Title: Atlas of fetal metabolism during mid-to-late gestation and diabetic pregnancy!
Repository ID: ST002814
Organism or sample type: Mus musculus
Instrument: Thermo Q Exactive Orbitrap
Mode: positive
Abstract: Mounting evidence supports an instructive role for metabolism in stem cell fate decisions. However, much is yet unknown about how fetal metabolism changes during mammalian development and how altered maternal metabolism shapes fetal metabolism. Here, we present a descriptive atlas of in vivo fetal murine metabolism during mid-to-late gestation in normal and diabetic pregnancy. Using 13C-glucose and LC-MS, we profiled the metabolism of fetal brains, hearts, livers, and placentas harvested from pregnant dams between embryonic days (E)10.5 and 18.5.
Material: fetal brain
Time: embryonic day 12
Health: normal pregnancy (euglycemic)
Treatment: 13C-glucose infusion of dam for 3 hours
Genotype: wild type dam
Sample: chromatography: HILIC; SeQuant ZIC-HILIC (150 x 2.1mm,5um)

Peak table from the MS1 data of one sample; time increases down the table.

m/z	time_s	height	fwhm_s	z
174.0003	990	1.8e4	195	-
274.9427	990	1.6e4	198	-
197.0080	990	1.3e4	281	-
233.9666	990	1.3e4	184	-
245.0189	990	7.7e3	156	-
325.9591	990	6.7e3	195	-
100.0394	990	4.7e3	118	-
94.0653	990	4.1e3	38	-
545.9964	994	6.0e3	156	-
188.1639	994	4.8e3	35	-
300.9217	997	1.1e4	173	-
212.1389	997	1.0e4	49	-
280.9825	997	8.9e3	261	-
288.2518	997	4.4e3	38	-
294.0547	997	4.2e3	52	-
250.9930	1001	2.5e4	198	-
212.0545	1001	2.1e4	90	-
212.0515	1001	1.7e4	31	-
247.9818	1001	1.2e4	198	-
260.9964	1001	7.0e3	185	-
240.9969	1001	5.7e3	132	-
306.9270	1001	5.2e3	21	-
213.1317	1001	4.5e3	56	-
403.9358	1004	8.8e3	167	-
279.0920	1004	5.7e3	38	-
258.1184	1004	5.5e3	31	-
355.9438	1004	5.4e3	35	-
112.0505	1004	5.2e3	73	-
212.0622	1007	5.6e4	87	-
212.0094	1007	1.5e4	42	-
277.9562	1007	9.2e3	184	-
274.9926	1011	2.7e4	199	-
351.9357	1011	2.6e4	195	-
180.0022	1011	7.7e3	131	-
129.0655	1011	5.5e3	87	-
267.9753	1011	4.9e3	28	-
217.0811	1011	4.3e3	52	-
197.0161	1014	6.8e4	220	-
212.1295	1014	5.5e4	66	-
198.0002	1014	3.6e4	241	-
173.0163	1014	1.5e4	187	-
221.0162	1014	1.4e4	301	-
223.9852	1014	8.6e3	282	-
199.9791	1014	8.0e3	184	-
337.9391	1014	7.9e3	199	-
102.0130	1014	7.1e3	191	-
437.8970	1014	6.4e3	159	-
452.8788	1014	6.2e3	163	-
304.9353	1014	5.5e3	143	-
240.0470	1014	5.5e3	101	-
122.0962	1014	4.8e3	42	-
360.9008	1014	4.6e3	45	-
137.9833	1018	3.7e4	309	-
212.0686	1018	1.0e4	52	-
232.1169	1018	5.6e3	162	-
181.1215	1018	5.6e3	128	-
220.9185	1018	5.2e3	173	-
113.0596	1018	4.7e3	28	-
198.1483	1018	4.7e3	31	-
353.2051	1018	4.5e3	28	-
215.9726	1022	1.1e4	156	-
162.0699	1022	7.7e3	208	-
282.9716	1022	6.3e3	173	-
255.2308	1022	5.2e3	66	-
160.1075	1022	4.9e3	90	-
191.1271	1022	4.5e3	35	-
94.0653	1022	4.3e3	17	-
156.0021	1025	9.4e3	135	-
216.1588	1025	6.9e3	101	-
154.9896	1025	6.8e3	20	-
132.0763	1025	5.6e3	21	-
213.1841	1025	5.0e3	145	-
206.1383	1025	4.8e3	63	-
173.1279	1028	8.7e3	400	-
314.0478	1028	5.4e3	48	-
321.9113	1028	5.3e3	90	-
84.0447	1028	4.5e3	45	-
155.0697	1028	4.0e3	38	-
143.0391	1032	1.4e5	247	1
195.9820	1032	2.8e4	163	-
120.0234	1032	1.3e4	211	-
269.0031	1032	1.0e4	156	-
212.3407	1032	6.1e3	114	-
155.9896	1032	5.5e3	107	-
95.0397	1032	5.2e3	69	-
230.1738	1032	5.1e3	31	-
135.0800	1032	5.0e3	208	-
159.1010	1032	4.6e3	63	-
205.1176	1032	4.5e3	45	-
212.0591	1035	5.1e4	41	-
273.9587	1035	4.7e4	191	-
297.9587	1035	3.1e4	227	-
450.0084	1035	6.6e3	195	-
438.8382	1035	5.3e3	28	-
174.0128	1035	5.1e3	31	-
198.0160	1035	4.5e3	31	-
83.0607	1035	4.4e3	24	-
216.1950	1035	4.1e3	24	-
280.2621	1039	4.1e4	14	-
219.9819	1039	3.9e4	201	-
418.8911	1039	1.9e4	191	-
199.9952	1039	1.9e4	177	-
359.9205	1039	1.2e4	159	-
96.9574	1039	1.1e4	305	-
202.9171	1039	7.3e3	220	-
421.3199	1039	7.0e3	271	-
299.9548	1039	5.7e3	101	-
104.0821	1039	4.8e3	52	-
278.9267	1042	5.4e3	38	-
374.9016	1046	2.1e4	198	-
356.0041	1046	7.8e3	272	-
140.0207	1046	5.7e3	237	-
222.9454	1049	8.2e3	198	-
140.9966	1049	8.1e3	163	-
244.9328	1049	5.5e3	21	-
422.8626	1053	1.1e4	132	-
121.9728	1053	8.5e3	194	-
458.8834	1053	5.3e3	28	-
240.9174	1053	4.6e3	24	-
203.9550	1056	3.1e4	285	-
340.9141	1056	2.1e4	142	-
196.9661	1056	1.2e4	170	-
215.0754	1056	8.8e3	292	-
260.9109	1056	7.8e3	104	-
122.9695	1056	7.7e3	248	-
161.9981	1056	7.2e3	265	-
136.1045	1056	4.5e3	28	-
284.8660	1056	4.5e3	24	-
110.0600	1056	4.4e3	52	-
296.9247	1060	2.6e4	156	-
136.9493	1060	1.9e4	173	-
126.0522	1060	1.1e4	96	-
306.9271	1060	8.5e3	55	-
218.8945	1060	7.7e3	237	-
261.9447	1060	7.7e3	262	-
157.0853	1060	7.3e3	329	-
167.0462	1060	6.3e3	233	-
380.0195	1060	5.8e3	38	-
251.0534	1060	4.7e3	28	-
294.0547	1060	4.7e3	24	-
120.9720	1063	6.0e4	295	-
212.1298	1063	4.9e4	42	-
212.0743	1063	1.6e4	14	-
262.9371	1063	1.2e4	48	-
178.9680	1063	1.1e4	135	-
212.0675	1063	9.8e3	31	-
200.9500	1063	7.5e3	38	-
258.9274	1063	6.1e3	42	-
300.9085	1063	5.4e3	17	-
221.0731	1063	5.1e3	94	-
146.9250	1063	5.1e3	28	-
180.9034	1063	4.7e3	31	-
244.9014	1066	8.2e3	55	-
384.9035	1066	7.3e3	101	-
242.9091	1066	7.1e3	21	-
284.9259	1066	5.7e3	24	-
187.1319	1066	5.2e3	58	-
223.0493	1066	4.2e3	41	-
186.9433	1070	1.1e5	52	1
164.9294	1070	4.9e4	55	-
218.9477	1070	3.6e4	58	-
162.9284	1070	3.2e4	254	-
406.8855	1070	1.9e4	41	-
362.8959	1070	1.8e4	52	-
198.9610	1070	1.3e4	97	-
328.9086	1070	1.2e4	31	-
280.9102	1070	8.6e3	28	-
524.8550	1070	6.8e3	35	-
224.9402	1070	5.6e3	35	-
528.8271	1070	5.5e3	27	-
100.0393	1070	5.3e3	34	-
214.9384	1070	5.1e3	28	-
122.0961	1070	4.8e3	41	-
310.9110	1070	4.1e3	17	-
226.9354	1073	9.3e4	38	1
202.9209	1073	7.6e4	48	-
140.9709	1073	6.2e4	79	-
268.8920	1073	5.2e4	34	-
186.9111	1073	2.3e4	31	-
296.0500	1073	2.1e4	55	-
250.8905	1073	2.0e4	27	-
340.0396	1073	1.4e4	48	-
264.9323	1073	1.1e4	35	-
284.9189	1073	1.1e4	34	-
204.9218	1073	9.5e3	34	-
306.9007	1073	9.3e3	20	-
424.0214	1073	8.6e3	28	-
90.1109	1073	7.6e3	281	-
252.0240	1073	5.2e3	21	-
150.0261	1073	4.9e3	139	-
193.1427	1073	4.7e3	24	-
240.9421	1073	4.5e3	17	-
292.9068	1077	7.5e4	24	1
484.8930	1077	4.8e4	27	-
206.9425	1077	4.6e4	55	-
180.9632	1077	3.4e4	55	-
250.9319	1077	2.6e4	55	-
308.8843	1077	2.5e4	27	-
226.9033	1077	2.0e4	27	-
374.8554	1077	1.8e4	24	-
